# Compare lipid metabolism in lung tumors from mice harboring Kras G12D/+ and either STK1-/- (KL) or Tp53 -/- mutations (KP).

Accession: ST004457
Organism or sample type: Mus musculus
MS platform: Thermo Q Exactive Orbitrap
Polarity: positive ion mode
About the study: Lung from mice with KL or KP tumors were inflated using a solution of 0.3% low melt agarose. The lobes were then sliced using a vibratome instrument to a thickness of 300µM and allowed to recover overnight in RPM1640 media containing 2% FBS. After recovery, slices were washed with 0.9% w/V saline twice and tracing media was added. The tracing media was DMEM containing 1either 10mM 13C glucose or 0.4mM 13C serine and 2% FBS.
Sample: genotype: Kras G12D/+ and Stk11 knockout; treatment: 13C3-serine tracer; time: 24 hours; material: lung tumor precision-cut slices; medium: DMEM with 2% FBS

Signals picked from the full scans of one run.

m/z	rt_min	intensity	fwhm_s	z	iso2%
1739.511	16.30	9.7e5	4	-	-
553.497	16.31	9.9e5	8	1	-
924.712	16.32	2.3e6	18	-	-
811.757	16.33	1.5e6	16	1	-
672.506	16.33	1.1e6	9	-	-
896.770	16.34	7.4e6	2	1	-
815.699	16.34	5.4e6	2	1	-
813.683	16.34	3.6e6	2	1	-
650.644	16.34	3.6e6	2	1	-
632.634	16.34	3.4e6	2	-	-
654.666	16.34	2.4e6	3	-	-
630.618	16.34	2.3e6	12	1	-
934.821	16.34	1.7e6	23	-	-
884.806	16.34	1.7e6	25	-	-
648.628	16.34	1.3e6	3	-	-
720.590	16.34	1.2e6	4	1	-
653.664	16.34	1.1e6	3	-	-
947.788	16.34	1.1e6	4	-	-
864.765	16.34	1.0e6	8	1	-
915.857	16.34	8.9e5	23	-	-
881.818	16.34	8.2e5	3	-	-
1006.861	16.34	7.8e5	28	1	-
678.506	16.34	7.6e5	5	-	-
1033.898	16.34	7.5e5	36	-	-
666.617	16.34	7.1e5	6	-	-
730.538	16.34	7.1e5	15	-	-
815.552	16.34	7.8e5	10	-	-
925.716	16.34	7.0e5	8	-	-
921.762	16.35	2.8e6	16	-	-
933.730	16.35	2.7e6	15	-	-
999.732	16.35	8.0e5	13	-	-
923.709	16.36	3.3e6	17	-	-
933.809	16.36	1.2e6	7	-	-
963.780	16.36	9.1e5	14	-	-
1736.484	16.36	8.1e5	12	-	-
935.823	16.37	1.5e6	20	-	-
1032.895	16.37	9.9e5	26	-	-
947.709	16.38	2.0e6	8	-	-
908.835	16.39	3.9e6	27	1	-
934.733	16.39	2.0e6	13	-	-
